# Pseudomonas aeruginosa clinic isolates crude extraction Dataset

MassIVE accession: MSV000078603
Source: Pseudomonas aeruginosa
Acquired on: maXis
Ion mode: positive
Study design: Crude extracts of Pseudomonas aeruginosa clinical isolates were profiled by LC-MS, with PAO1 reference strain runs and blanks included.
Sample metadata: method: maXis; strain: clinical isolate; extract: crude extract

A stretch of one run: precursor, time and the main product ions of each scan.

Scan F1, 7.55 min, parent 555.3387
strong (>30%): 555.336 409.281 411.196 357.179
medium (5-30%): 385.207 412.197 211.126 239.156 410.285 413.207

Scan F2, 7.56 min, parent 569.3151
strong (>30%): 569.315 399.186 211.049
medium (5-30%): 567.337 381.253 229.063 400.189 505.851 382.260 479.074

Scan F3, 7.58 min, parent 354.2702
strong (>30%): 354.269
medium (5-30%): 159.065 172.069 186.087 209.085 242.142 270.887 185.082 196.911 245.234

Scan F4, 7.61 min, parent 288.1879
strong (>30%): 288.189 186.050 175.057
medium (5-30%): 188.064 286.172 146.053 176.062 174.051 130.062 202.077

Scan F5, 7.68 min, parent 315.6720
strong (>30%): 146.055 193.012 277.899 257.032 94.954 111.082 214.142 176.062 219.104 98.975

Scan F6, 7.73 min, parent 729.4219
strong (>30%): 729.422 437.313
medium (5-30%): 531.255 583.366 315.101 507.848 539.793 530.164 438.320 534.621

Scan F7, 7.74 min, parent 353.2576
strong (>30%): 285.165 303.177 267.157
medium (5-30%): 230.922 295.186 112.027 304.184 321.198 246.885 177.045

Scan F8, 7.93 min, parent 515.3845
strong (>30%): 350.249 350.750
medium (5-30%): 359.255 351.251 231.136 352.250
weak (<5%): 112.021 369.219 333.916 295.186

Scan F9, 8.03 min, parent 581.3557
strong (>30%): 563.345 581.352 385.215 435.294 439.223 564.349
medium (5-30%): 436.299 345.193 438.241 486.140

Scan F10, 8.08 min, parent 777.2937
strong (>30%): 421.031 463.076
medium (5-30%): 464.075 515.065 422.032 404.999 439.044 650.736 268.979 674.187

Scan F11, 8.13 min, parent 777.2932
strong (>30%): 421.030 463.075 422.033 423.031 464.076 404.997
medium (5-30%): 439.041 515.068 440.037 690.695

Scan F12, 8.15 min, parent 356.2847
strong (>30%): 356.282
medium (5-30%): 235.069 320.297 194.039 139.104 268.096 246.279 248.940 288.887 191.842

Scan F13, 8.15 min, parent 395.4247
strong (>30%): 395.427
medium (5-30%): 218.945 258.146 278.981 222.928 338.189 97.100 128.953 318.862 224.830

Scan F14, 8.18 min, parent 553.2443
strong (>30%): 553.240
medium (5-30%): 272.191 292.884 404.790 487.103 424.825 442.482 411.194 443.759 551.109

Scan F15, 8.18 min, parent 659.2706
strong (>30%): 659.272
medium (5-30%): 530.989 323.176 361.819 593.078 272.750 507.382 478.826 352.867 542.787

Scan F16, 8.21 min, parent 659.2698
strong (>30%): 659.269
medium (5-30%): 356.846 82.962 527.137 577.325 423.105 556.192 343.370 273.200 522.380

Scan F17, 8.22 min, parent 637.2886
strong (>30%): 581.230 582.228
medium (5-30%): 637.291 525.163 526.174 393.079 583.227 394.071 382.072 147.122

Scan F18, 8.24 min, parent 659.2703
strong (>30%): 659.271
medium (5-30%): 308.252 279.024 649.422 393.185 435.327 469.285 100.110 400.269 438.070

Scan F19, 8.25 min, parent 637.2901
strong (>30%): 581.227 525.171 637.286 393.078 526.169 337.011 582.228
medium (5-30%): 470.092 309.287 545.780

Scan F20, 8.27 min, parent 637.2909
strong (>30%): 581.230 582.232 637.288
medium (5-30%): 525.163 393.073 526.161 583.237 239.039 337.011 469.103

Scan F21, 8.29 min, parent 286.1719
strong (>30%): 175.057 186.050 286.173
medium (5-30%): 188.065 174.051 187.054 146.054 201.074 172.074 176.061

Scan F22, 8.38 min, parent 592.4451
strong (>30%): 313.196 331.208 295.186
medium (5-30%): 332.211 296.190 314.200 339.064 349.222 301.199 577.361

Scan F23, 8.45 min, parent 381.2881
strong (>30%): 313.197 295.187 331.207 314.201
medium (5-30%): 332.211 279.212 360.235 349.221 296.187 333.239

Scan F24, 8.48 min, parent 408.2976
strong (>30%): 339.212 321.202
medium (5-30%): 250.172 150.082 340.223 322.204 331.199 230.928 357.225 211.190

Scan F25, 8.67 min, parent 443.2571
strong (>30%): 341.227 359.239 323.217 342.230
medium (5-30%): 112.987 324.219 153.134 359.345 114.058 215.049

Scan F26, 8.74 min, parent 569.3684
strong (>30%): 277.169 327.150 329.166
medium (5-30%): 278.175 279.186 328.153 567.375 569.377 330.164 166.070

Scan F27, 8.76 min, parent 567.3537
strong (>30%): 277.169 327.150 279.184
medium (5-30%): 329.167 278.174 567.354 286.172 328.157 565.382 280.188

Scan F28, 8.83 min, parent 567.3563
strong (>30%): 277.169 327.151
medium (5-30%): 328.155 278.173 329.166 226.945 567.357 313.172 299.212 279.186

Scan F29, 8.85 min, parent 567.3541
strong (>30%): 277.170 327.151
medium (5-30%): 279.185 278.170 226.943 328.147 329.171 286.174 280.189 419.814

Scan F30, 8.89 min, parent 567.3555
strong (>30%): 277.170 327.151
medium (5-30%): 226.946 328.153 278.175 567.352 288.183
weak (<5%): 244.163 286.168 275.163

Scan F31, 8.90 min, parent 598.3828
strong (>30%): 598.379
medium (5-30%): 270.184 358.253 514.599 448.338 304.961 343.013 527.160 308.032 239.145

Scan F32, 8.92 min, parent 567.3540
strong (>30%): 277.171 327.150
medium (5-30%): 279.183 278.172 328.156 329.164 226.942 288.184 313.167
weak (<5%): 286.178

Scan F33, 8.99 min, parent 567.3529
strong (>30%): 277.169 327.150
medium (5-30%): 278.175 226.946 328.157 279.180 329.168 286.169 532.337 272.195

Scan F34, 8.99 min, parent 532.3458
strong (>30%): 532.342
medium (5-30%): 220.130 226.951 231.121 220.937 188.098 271.159 226.932 134.083 313.259

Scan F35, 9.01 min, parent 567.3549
strong (>30%): 277.170 327.152 279.185
medium (5-30%): 278.172 286.177 329.167 226.943 313.168 532.343 523.317

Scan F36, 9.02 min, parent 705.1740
strong (>30%): 705.174
medium (5-30%): 702.421 223.060 226.948 569.378 688.992 355.060 664.605 436.985 601.200

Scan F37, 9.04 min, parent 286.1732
strong (>30%): 186.050 175.058 188.064 286.173
medium (5-30%): 174.052 201.075 187.052 176.062 146.052 189.070

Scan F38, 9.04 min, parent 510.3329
strong (>30%): 510.335
medium (5-30%): 166.091 285.277 322.749 301.210 304.759 226.943 446.214 309.892 313.248

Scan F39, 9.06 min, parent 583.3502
strong (>30%): 583.350
weak (<5%): 277.173 286.172 401.190 329.168 343.146 270.174 581.347 580.421 298.206

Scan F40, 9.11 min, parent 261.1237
strong (>30%): 175.059
medium (5-30%): 188.065 189.070 147.063 176.065 146.053 226.784 160.091 144.868 202.078

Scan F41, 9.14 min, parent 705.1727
strong (>30%): 705.172 703.418
medium (5-30%): 226.947 329.234 362.917 294.950 361.017 356.207 527.310 614.361

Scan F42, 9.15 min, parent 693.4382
strong (>30%): 693.436
medium (5-30%): 437.200 505.337 203.074 648.556 184.071 691.450 366.297 319.034 355.311

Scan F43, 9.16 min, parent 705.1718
strong (>30%): 705.170 226.942
medium (5-30%): 703.418 433.843 659.099 308.898 362.905 548.796 701.408 50.036

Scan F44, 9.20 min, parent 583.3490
strong (>30%): 583.349
medium (5-30%): 580.330 302.164 330.877 281.097 281.130 522.341 289.155 422.822 118.119

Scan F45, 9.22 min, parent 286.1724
strong (>30%): 286.170 186.050 175.059 188.066
medium (5-30%): 174.050 176.062 202.079 146.051 111.069 147.055

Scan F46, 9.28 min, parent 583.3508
strong (>30%): 583.347
medium (5-30%): 308.894 401.187 115.094 580.595 276.151 335.306 196.948 243.934 258.916

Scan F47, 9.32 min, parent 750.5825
strong (>30%): 413.256 414.258
medium (5-30%): 748.446 415.264 164.006 391.270 360.313 747.448 301.133 417.401

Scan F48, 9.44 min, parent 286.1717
strong (>30%): 175.057 186.049 188.068 286.171 187.053
medium (5-30%): 189.073 146.057 147.060 174.052 131.065

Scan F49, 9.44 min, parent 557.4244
strong (>30%): 557.424
medium (5-30%): 288.910 270.268 226.947 260.158 348.889 311.284 486.343 554.531 186.130

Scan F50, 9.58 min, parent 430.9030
strong (>30%): 158.960
medium (5-30%): 226.943 159.965 160.961 414.265 186.209 158.986 215.174 371.715 300.878

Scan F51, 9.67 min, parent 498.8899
strong (>30%): 158.960 226.943 496.321
medium (5-30%): 252.863 140.954 497.290 496.491 496.816 497.329 327.214

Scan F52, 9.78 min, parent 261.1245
strong (>30%): 175.058 188.067
medium (5-30%): 147.065 245.114 119.033 68.075 104.065 219.912 225.020 235.120

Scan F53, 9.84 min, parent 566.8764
strong (>30%): 226.945 158.959
medium (5-30%): 329.164 330.171 390.839 279.187 313.170 342.239 226.997 295.087

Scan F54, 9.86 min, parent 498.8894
strong (>30%): 158.959 226.944
medium (5-30%): 322.865 298.905 300.868 497.324 159.066 161.016 137.092 162.053

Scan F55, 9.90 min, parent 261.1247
strong (>30%): 175.057
medium (5-30%): 176.062 188.066 261.127 248.117 147.058 189.070 140.096 150.844 247.121

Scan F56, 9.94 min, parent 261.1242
strong (>30%): 175.059
medium (5-30%): 188.066 176.058 147.063 233.103 148.072 176.865 109.926 177.069 143.118

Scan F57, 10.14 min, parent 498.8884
strong (>30%): 158.959 226.946
medium (5-30%): 496.319 322.855 144.956 496.819 300.884 260.182 299.910 160.963

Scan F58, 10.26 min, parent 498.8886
strong (>30%): 158.960 226.945
medium (5-30%): 496.323 322.859 296.969 497.294 60.980 334.079 129.981 347.262

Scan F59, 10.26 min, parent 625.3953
strong (>30%): 335.209 385.193 226.942
medium (5-30%): 216.915 158.963 336.215 218.916 474.852 200.950 247.720

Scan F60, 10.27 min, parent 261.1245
strong (>30%): 175.057
medium (5-30%): 176.065 248.127 188.062 261.127 245.120 196.189 130.064 146.056 126.872

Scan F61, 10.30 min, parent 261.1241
strong (>30%): 175.058
medium (5-30%): 176.061 187.057 188.064 202.083 202.047 189.070 246.126 129.053 155.926

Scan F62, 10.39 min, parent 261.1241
strong (>30%): 175.058
medium (5-30%): 188.064 261.125 176.063 246.110 100.919 211.091 234.112 242.095 158.054

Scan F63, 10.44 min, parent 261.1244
strong (>30%): 175.059 188.065
medium (5-30%): 147.065 186.086 176.061 159.094 187.047 162.052 191.090 261.124

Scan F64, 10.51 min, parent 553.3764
strong (>30%): 313.173
medium (5-30%): 553.374 314.175 263.191 315.173
weak (<5%): 312.164

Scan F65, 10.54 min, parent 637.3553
strong (>30%): 569.370 226.945
medium (5-30%): 570.372 571.373 158.962 362.914
weak (<5%): 232.889 430.904 181.189 572.358

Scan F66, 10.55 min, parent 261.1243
strong (>30%): 175.058 176.061
medium (5-30%): 248.125 261.121 259.150 146.057 189.063 188.069 230.091 110.977

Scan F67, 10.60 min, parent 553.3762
strong (>30%): 313.172
medium (5-30%): 553.375 314.177 263.193 315.175
weak (<5%): 264.200 312.164

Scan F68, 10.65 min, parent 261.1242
strong (>30%): 175.058 176.062 147.067
medium (5-30%): 261.125 188.066 146.053 246.120 167.156 154.059 224.168

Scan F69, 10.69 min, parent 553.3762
strong (>30%): 313.172
medium (5-30%): 314.178 553.373 263.197 312.166 315.167 551.341 264.198
weak (<5%): 304.221 551.616

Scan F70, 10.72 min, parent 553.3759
strong (>30%): 313.172 553.373
medium (5-30%): 314.174 263.191 315.168 312.159 158.961 183.780 129.938
weak (<5%): 223.139

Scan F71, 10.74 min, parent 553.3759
strong (>30%): 313.173
medium (5-30%): 314.175 553.375 263.189
weak (<5%): 550.616 551.336 129.983 312.163 70.895 146.818

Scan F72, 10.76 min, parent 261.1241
strong (>30%): 175.057 261.123
medium (5-30%): 146.053 188.064 176.058 226.784 178.785 219.101 148.067 247.141

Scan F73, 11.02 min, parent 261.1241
strong (>30%): 261.124 175.057 248.131
medium (5-30%): 176.061 188.065 245.113 246.103 189.078 244.108 108.067

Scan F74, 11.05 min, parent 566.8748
strong (>30%): 226.945 158.960
medium (5-30%): 227.948 270.177 565.274
weak (<5%): 420.862 271.156 498.350 129.845 287.132

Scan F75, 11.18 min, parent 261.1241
strong (>30%): 175.058
medium (5-30%): 162.053 176.061 118.060 189.138 232.117 143.087 103.125 187.049 188.095

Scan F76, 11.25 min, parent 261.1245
strong (>30%): 175.058 176.062 261.124
medium (5-30%): 147.060 146.055 247.121 64.933 204.090 234.121 66.031

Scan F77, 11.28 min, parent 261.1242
strong (>30%): 175.057 261.123
medium (5-30%): 176.060 189.065 248.119 188.068 146.058 181.235 226.859 162.055

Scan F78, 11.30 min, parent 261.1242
strong (>30%): 175.057 189.075 147.065 261.126
medium (5-30%): 201.149 146.050 188.067 207.098 52.916 159.066

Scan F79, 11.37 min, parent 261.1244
strong (>30%): 175.058
medium (5-30%): 231.160 189.064 159.975 176.064 105.893 246.109 248.020 146.060 249.995

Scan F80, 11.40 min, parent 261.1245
strong (>30%): 175.057
medium (5-30%): 261.123 176.059 188.063 146.058 158.057 134.058 159.066 246.110 187.977

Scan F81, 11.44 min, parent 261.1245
strong (>30%): 175.057 261.128 146.057
medium (5-30%): 187.050 188.064 176.061 121.123 147.067 158.054 89.955

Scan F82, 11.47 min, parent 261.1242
strong (>30%): 175.058 147.062 176.059 261.125
medium (5-30%): 160.033 148.067 107.962 130.063 80.042 245.111

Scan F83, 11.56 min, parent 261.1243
strong (>30%): 175.058
medium (5-30%): 147.065 261.123 188.064 172.073 204.059 249.721 68.919 146.057 50.924

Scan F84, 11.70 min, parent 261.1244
strong (>30%): 175.058 261.123
medium (5-30%): 188.065 248.121 146.054 129.965 176.067 147.063 190.079 217.130

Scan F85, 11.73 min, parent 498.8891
strong (>30%): 158.959 226.944
medium (5-30%): 288.195 159.962 90.976 496.312 497.321 90.954 227.963 260.156

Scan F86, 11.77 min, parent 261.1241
strong (>30%): 175.058 188.065
medium (5-30%): 261.124 176.059 246.116 248.121 259.189 159.063 134.058 259.121

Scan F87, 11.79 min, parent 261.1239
strong (>30%): 175.058
medium (5-30%): 176.062 261.124 60.046 147.060 231.109 148.991 135.098 205.123 233.104

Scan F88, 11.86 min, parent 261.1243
strong (>30%): 175.058
medium (5-30%): 147.063 247.114 188.062 248.133 200.134 132.082 249.143 256.729 234.100

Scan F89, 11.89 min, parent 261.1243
strong (>30%): 175.058 147.060 176.069 188.064 146.055
medium (5-30%): 49.060 164.947 214.166 172.208 216.167

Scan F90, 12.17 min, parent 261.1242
strong (>30%): 175.058 261.125
medium (5-30%): 188.069 247.135 92.918 107.089 248.122 124.886 233.067 110.875

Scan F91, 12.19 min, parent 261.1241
strong (>30%): 175.057 261.124
medium (5-30%): 188.063 248.121 84.922 174.894 164.151 235.124 60.056 214.847

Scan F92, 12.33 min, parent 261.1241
strong (>30%): 175.059 261.122
medium (5-30%): 188.068 147.064 248.120 133.049 254.249 176.061 172.101 146.056

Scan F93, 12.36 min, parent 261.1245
strong (>30%): 175.057
medium (5-30%): 261.126 246.107 105.074 234.109 259.128 177.068 189.079 194.929 134.962

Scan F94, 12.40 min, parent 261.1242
strong (>30%): 175.059 261.124
medium (5-30%): 146.054 245.110 176.059 148.067 188.061 174.054 188.077 130.878

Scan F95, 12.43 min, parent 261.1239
strong (>30%): 175.057 261.125
medium (5-30%): 176.061 147.064 188.065 161.039 248.123 146.053 82.035 227.747

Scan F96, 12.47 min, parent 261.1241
strong (>30%): 175.057 261.123
medium (5-30%): 188.066 259.182 176.062 124.069 146.060 198.862 234.114 245.111

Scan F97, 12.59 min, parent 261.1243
strong (>30%): 175.057
medium (5-30%): 146.058 248.125 261.124 176.071 103.121 158.059 174.997 176.038 147.065

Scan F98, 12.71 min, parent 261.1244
strong (>30%): 175.057 147.065 261.123
medium (5-30%): 176.064 189.073 248.125 159.110 245.109 232.108 97.033

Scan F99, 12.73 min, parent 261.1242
strong (>30%): 175.056
medium (5-30%): 248.124 261.125 176.060 146.061 188.065 135.932 194.227 212.130 234.158

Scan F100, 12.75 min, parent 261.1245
strong (>30%): 175.058 261.123 189.070 147.061 130.062 248.121
medium (5-30%): 116.844 159.089 246.101 171.046

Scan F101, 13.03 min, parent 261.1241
strong (>30%): 175.058
medium (5-30%): 147.061 189.070 246.107 243.090 146.056 234.118 233.094 174.046 176.065

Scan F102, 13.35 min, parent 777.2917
strong (>30%): 421.029 422.029 463.079 423.029
medium (5-30%): 345.002 515.071 465.075 153.065 439.039 406.005

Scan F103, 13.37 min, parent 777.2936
strong (>30%): 421.030 463.073 422.030
medium (5-30%): 344.996 515.068 440.033 405.003 439.038 423.026 411.081
